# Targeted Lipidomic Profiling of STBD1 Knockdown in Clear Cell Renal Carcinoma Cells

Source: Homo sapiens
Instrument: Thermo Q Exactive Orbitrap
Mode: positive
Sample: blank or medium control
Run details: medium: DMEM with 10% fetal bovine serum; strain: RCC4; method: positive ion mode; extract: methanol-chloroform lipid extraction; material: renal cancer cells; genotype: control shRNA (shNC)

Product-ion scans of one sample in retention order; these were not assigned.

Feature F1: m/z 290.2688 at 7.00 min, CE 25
97.4854 6
242.2478 15
247.6429 5
290.2680 100

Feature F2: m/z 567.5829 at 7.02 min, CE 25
88.0762 4
256.2635 100
338.3417 76
338.3833 3
419.0233 2
567.5824 31

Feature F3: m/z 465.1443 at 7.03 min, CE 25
222.2218 41
223.2268 100
241.2377 14
362.0259 14
399.2408 6

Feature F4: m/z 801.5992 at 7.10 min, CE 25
86.0972 4
184.0735 100
222.0894 6
282.1092 3
354.1313 5
536.2556 4

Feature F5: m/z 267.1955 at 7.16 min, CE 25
83.0947 43
131.1053 42
249.1864 71
267.1945 100

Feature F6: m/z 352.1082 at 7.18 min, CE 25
102.1283 100
203.9844 3
208.9725 3

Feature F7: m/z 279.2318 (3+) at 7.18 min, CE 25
80.9488 100
81.0706 16
95.0860 15
97.4821 22
107.0860 11
109.1015 9
119.0860 13
135.1171 12
149.0237 15
155.1427 13
243.2109 18
261.2217 11
279.2319 99
713.3010 10

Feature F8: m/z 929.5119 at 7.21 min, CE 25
286.9904 100
305.0026 4
463.2244 2
485.2068 4
929.5125 50

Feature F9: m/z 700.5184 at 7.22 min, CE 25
83.1144 5
146.9818 17
194.8863 5
232.8472 4
240.8670 5
256.2639 74
271.3260 5
359.7559 4
573.7961 6
580.6967 17
700.5167 100

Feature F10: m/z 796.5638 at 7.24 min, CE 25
102.1283 100
184.0737 4
557.0270 3
657.6389 2

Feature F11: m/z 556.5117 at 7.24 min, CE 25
89.0603 22
133.0857 12
283.2615 31
300.2689 37
304.6977 7
313.9215 7
444.9992 8
556.5132 100

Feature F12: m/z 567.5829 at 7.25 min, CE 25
112.8775 12
234.8042 11
256.2631 100
338.3410 75
395.1345 10
567.5817 20

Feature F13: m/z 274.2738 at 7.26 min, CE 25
256.2643 3
274.2742 100

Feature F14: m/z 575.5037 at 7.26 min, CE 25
81.0706 31
109.1019 25
121.1015 27
418.7173 25
575.4998 100

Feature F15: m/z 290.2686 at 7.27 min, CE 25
90.9775 7
173.9072 8
229.9703 8
242.2478 9
290.2673 100

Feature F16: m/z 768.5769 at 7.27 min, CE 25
78.0306 2
88.1127 100
182.2078 2
184.0733 10
350.2895 2
495.4450 3
670.6431 3
760.1650 3

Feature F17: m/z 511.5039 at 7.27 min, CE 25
76.3652 62
101.7078 67
130.1701 72
136.4983 68
151.7638 61
172.5982 58
256.2621 100
331.2105 56

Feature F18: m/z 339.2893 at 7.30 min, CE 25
83.0857 39
87.0620 32
95.0864 43
109.0633 30
121.1017 41
284.2954 30
322.3205 30
334.3549 31
339.2885 100

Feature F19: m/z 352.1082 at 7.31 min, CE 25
94.0656 3
102.1283 100
145.0558 3
204.9564 3

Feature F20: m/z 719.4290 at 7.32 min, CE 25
145.0327 9
165.1648 11
262.2207 9
436.7284 11
555.0834 10
719.4268 100

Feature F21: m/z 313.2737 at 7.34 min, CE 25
81.0706 55
244.8709 100
271.2281 87
313.2716 82

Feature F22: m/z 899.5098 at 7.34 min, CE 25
77.0130 34
81.4220 40
97.4848 100
474.5287 42

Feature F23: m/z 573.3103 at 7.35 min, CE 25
111.0446 25
186.8498 22
229.0023 29
240.2871 24
281.0680 23
285.7857 27
291.8987 25
427.2515 100
498.4254 25

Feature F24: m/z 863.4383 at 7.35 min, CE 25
95.9325 3
95.9377 5
151.8300 2
301.9937 3
315.8623 3
863.4378 100

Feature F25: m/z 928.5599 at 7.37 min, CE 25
88.1127 100
119.0852 4
140.9357 2
323.0028 3
355.3266 2
416.3470 2

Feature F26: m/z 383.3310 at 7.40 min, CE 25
81.0706 9
93.5423 6
97.4807 11
103.5854 5
105.8400 5
112.7679 5
128.4454 5
234.7933 5
383.3304 100

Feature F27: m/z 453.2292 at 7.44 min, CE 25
102.1282 100
106.8453 3
131.9777 3
167.1725 3
396.8743 3

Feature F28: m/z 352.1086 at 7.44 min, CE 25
102.1283 100
224.8943 3

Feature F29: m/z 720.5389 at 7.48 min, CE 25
80.0600 6
144.1519 1
184.0741 2
349.0956 1
384.3065 1
558.4912 1
720.5384 100

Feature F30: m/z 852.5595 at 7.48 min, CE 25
184.0736 4
265.0084 3
272.2962 3
282.9867 3
283.0190 100
570.5480 16
592.5283 4
852.5596 13

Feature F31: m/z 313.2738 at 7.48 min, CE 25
81.0704 31
83.0863 20
95.0864 18
114.8774 18
135.1179 18
139.0932 17
187.1924 18
257.2455 17
313.2729 100

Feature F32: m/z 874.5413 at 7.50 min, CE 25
268.9800 3
286.9904 100
305.0022 4
470.2669 4
874.5412 55

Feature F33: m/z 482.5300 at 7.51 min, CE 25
89.0603 40
133.0858 30
177.1115 12
202.0581 9
283.1743 19
482.5302 100

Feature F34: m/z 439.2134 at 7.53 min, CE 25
88.1127 40
102.1283 100
104.0221 6
109.1117 6

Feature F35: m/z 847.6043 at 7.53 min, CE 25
95.0862 7
123.9491 5
159.1788 4
184.0738 5
225.2206 5
570.5466 100

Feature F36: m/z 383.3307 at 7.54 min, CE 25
130.9552 6
160.9400 5
194.8650 6
292.9341 5
329.3144 6
351.8689 6
383.3309 100

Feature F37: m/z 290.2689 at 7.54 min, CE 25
90.9772 11
110.9328 6
131.9984 6
242.2485 18
243.0081 6
290.2679 100

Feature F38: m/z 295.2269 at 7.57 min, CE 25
164.9209 74
266.8924 71
277.2173 100
295.2263 76

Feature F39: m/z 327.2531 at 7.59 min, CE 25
81.0703 41
89.0603 64
108.1272 32
109.1016 40
127.1121 82
133.0861 62
327.2518 100

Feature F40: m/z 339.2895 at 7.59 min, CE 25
81.0708 20
83.0861 24
95.0863 26
97.1017 20
107.0865 16
109.1014 32
121.1014 16
339.2888 100

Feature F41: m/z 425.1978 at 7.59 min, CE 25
88.1128 100
90.9772 40
102.1283 30
220.9340 49
239.7298 33
272.8164 31
288.9218 61
325.2608 27

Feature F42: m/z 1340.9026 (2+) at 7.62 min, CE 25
86.0971 51
97.4803 100
183.1489 77
211.1443 61
220.3481 39
310.2136 62
373.2810 48
537.3317 39
559.3636 52
650.4299 48
933.6144 54
1202.7787 44
2214.2324 45
2332.0681 42

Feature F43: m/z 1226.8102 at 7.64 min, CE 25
95.9466 3
163.0389 18
203.1062 10
219.1016 64
219.1735 5
247.1682 4
259.1694 100
413.2301 4
415.1770 4
502.0109 4
584.6027 4

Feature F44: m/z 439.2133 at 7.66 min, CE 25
88.1128 60
102.1282 100
229.0137 10
348.0958 10

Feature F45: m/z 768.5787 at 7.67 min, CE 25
88.1127 100
119.0859 3
184.0738 7

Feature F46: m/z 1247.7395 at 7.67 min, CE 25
154.2016 14
433.0499 17
515.1132 19
1173.6565 100

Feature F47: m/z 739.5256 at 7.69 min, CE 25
82.6377 33
84.3823 47
90.4031 37
97.4818 100
126.9426 42
184.0732 62

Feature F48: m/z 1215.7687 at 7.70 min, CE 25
102.9330 3
123.8377 3
135.0771 3
135.0860 6
238.8502 3
273.0093 3
372.9204 4
456.0228 3
1215.7684 100

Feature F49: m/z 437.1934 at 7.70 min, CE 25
97.4835 11
108.6520 10
115.5845 8
132.5559 9
174.5722 10
190.9265 9
437.1917 100

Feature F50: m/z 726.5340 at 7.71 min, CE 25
91.0550 2
111.0448 3
119.0859 100
129.0549 5
133.0649 2
135.0807 3
413.3263 2
681.4716 4

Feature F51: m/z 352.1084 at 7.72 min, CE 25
83.3102 3
97.4787 6
97.4851 7
102.1283 100

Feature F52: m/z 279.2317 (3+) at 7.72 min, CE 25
80.9486 74
81.0706 17
84.8324 11
95.0859 15
97.4817 18
121.1011 12
135.1154 9
137.5080 9
204.6927 8
243.2116 21
261.2211 28
266.6719 10
279.2319 100
354.7729 9

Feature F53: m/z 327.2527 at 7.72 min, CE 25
89.0604 94
94.1249 30
95.0860 59
109.1012 40
123.1170 27
127.1126 53
142.8168 29
271.2278 40
327.2521 100

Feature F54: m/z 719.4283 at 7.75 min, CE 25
79.9368 4
86.0969 3
125.0003 3
184.0735 100
185.0769 13
719.4289 73

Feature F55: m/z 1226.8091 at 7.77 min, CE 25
203.1069 4
219.1745 3
259.1693 100
899.5987 2

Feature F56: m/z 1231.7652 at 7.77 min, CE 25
703.4123 7
733.4291 4
937.5671 11
954.5375 7
980.5881 6
993.6057 10
994.6149 11
1155.6852 4
1156.6975 7
1157.6708 6
1175.6812 5
1183.7166 6
1198.7661 100
1231.7596 40

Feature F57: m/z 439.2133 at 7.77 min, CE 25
88.1126 43
102.1283 100
295.1956 8
316.9553 8

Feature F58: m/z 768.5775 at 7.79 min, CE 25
88.1127 100
119.0860 5
184.0737 10

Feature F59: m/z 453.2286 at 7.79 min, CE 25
102.1283 100
230.0281 6
316.0947 4
337.1462 4

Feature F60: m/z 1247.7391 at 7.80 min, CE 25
134.9713 6
719.3917 5
953.5369 3
1010.5812 10
1056.7727 3
1172.6736 3
1181.3193 3
1214.7415 100
1215.7279 3
1244.5938 3
1247.7351 31

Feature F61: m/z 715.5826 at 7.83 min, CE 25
110.1185 1
184.0742 4
202.7873 1
218.8652 1
355.3204 1
374.1088 2
426.9088 1
457.1148 1
574.4935 2
663.2403 1
715.5829 100

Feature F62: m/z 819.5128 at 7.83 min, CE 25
87.9868 3
91.0568 5
181.0398 3
184.0735 7
221.2334 3
358.6501 4
463.2213 12
481.2305 10
769.9941 3
819.5116 100

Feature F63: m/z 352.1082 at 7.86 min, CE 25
87.0190 11
102.1282 100
116.1265 10
245.7760 9

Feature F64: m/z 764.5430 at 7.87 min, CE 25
176.9925 2
195.0031 100
570.5474 11
592.5295 6
764.5427 11

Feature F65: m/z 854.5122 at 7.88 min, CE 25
146.9821 4
184.0739 2
198.9744 44
216.9849 3
522.3195 3
544.3000 2
671.5054 7
786.5249 100
795.4805 2

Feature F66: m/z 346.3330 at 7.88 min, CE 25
81.0707 9
115.8729 6
121.1016 8
346.3329 100

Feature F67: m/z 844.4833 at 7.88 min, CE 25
102.1283 65
103.1317 11
162.9556 5
163.8609 3
184.0734 8
198.9747 32
233.9924 3
236.0514 3
237.8395 3
264.2692 8
726.9744 4
786.3853 5
786.5253 100
831.7447 4

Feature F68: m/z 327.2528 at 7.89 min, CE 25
89.0601 85
111.0072 39
127.1115 66
274.7374 29
327.2518 100

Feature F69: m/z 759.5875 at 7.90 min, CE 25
81.0706 4
83.0863 3
85.1017 2
95.0860 6
109.1015 4
121.1016 2
135.1163 2
184.0737 11
185.0766 3
225.2211 5
272.2965 3
299.2577 4
346.3336 4
570.5471 100

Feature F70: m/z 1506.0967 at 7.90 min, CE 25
97.4845 5
176.9924 2
195.0031 100
570.5447 12
592.5315 6
764.5420 32

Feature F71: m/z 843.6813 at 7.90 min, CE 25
102.1283 100
198.9746 3
570.5498 2
785.5174 3
786.5198 5

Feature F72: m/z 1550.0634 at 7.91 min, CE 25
87.3919 6
97.4839 6
198.9745 60
216.9853 4
497.2260 2
522.3180 2
544.2969 4
785.5138 3
786.5250 100
787.5218 5
962.5120 7
1550.0695 21

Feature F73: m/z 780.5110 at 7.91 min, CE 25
86.0971 6
125.0002 2
146.9819 3
184.0734 100
210.9772 4
780.5128 9

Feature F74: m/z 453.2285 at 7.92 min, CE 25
102.1283 100
111.9570 4
133.0869 5
174.8591 4
339.3543 4
387.8329 4

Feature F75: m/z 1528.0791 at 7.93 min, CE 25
87.3862 2
87.3919 5
97.4803 5
198.9744 36
216.9859 3
522.3184 2
785.5223 3
786.5253 100
787.5192 5

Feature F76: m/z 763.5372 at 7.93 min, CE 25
102.9350 2
161.9130 2
176.9924 3
195.0031 100
569.5413 11
591.5220 6
680.5174 4
763.5327 10

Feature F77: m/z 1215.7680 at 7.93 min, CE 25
135.0863 6
234.9539 1
259.1666 2
370.3441 1
937.5720 2
937.7346 1
1215.7689 100

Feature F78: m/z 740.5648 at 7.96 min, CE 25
81.0711 2
86.0973 6
146.9819 17
155.0111 2
171.9787 2
184.0733 9
535.4789 5
557.4547 10
599.5043 2
681.4482 5
740.5655 100

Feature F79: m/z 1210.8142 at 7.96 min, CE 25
203.1073 3
259.1694 100

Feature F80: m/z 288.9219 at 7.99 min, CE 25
90.9773 100
97.4793 6
97.4848 8
181.5983 6
220.9347 44
236.3822 6
284.5220 6

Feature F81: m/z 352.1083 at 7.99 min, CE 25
92.5861 7
97.4817 40
102.1283 100
126.3767 7
169.6008 6

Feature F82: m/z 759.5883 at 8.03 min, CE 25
114.9274 12
184.0736 68
185.0777 16
239.8000 14
350.7506 16
354.2575 14
366.4416 12
369.0902 12
403.8363 18
522.9233 13
570.5502 100
737.8108 14

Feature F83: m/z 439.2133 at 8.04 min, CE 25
88.1126 29
102.1281 100
221.0490 12
279.7442 15

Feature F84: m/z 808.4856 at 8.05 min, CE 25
86.0970 5
167.9796 2
184.0734 100
185.0770 16
186.0783 6
808.4765 13

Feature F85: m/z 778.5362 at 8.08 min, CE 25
86.0971 46
146.9820 79
184.0734 91
207.9980 15
240.8163 7
305.1332 6
573.4844 21
580.5925 10
580.6750 18
595.4698 100
647.8095 8
719.4610 45
740.6260 6
778.5305 51

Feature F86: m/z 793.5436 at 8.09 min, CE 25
86.0971 26
146.9821 18
184.0736 8
542.4040 2
542.4910 95
542.5760 2
610.4909 2
666.4837 100
666.6003 3
725.4269 2
725.5571 76
734.4796 2
793.5485 2

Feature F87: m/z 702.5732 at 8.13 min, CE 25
86.0971 4
184.0735 100
561.4894 3

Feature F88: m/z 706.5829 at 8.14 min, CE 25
86.0971 4
184.0735 100
185.0769 3
186.0779 2

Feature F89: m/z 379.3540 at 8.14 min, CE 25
323.2916 2
379.3544 100

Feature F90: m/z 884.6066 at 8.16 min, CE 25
86.0972 1
184.0735 7
221.1335 1
221.1565 2
283.0180 2
722.5537 1
884.6071 100

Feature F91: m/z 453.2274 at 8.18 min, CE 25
85.0877 3
94.8907 2
102.1283 100
104.1060 3
137.0093 2
238.2946 3
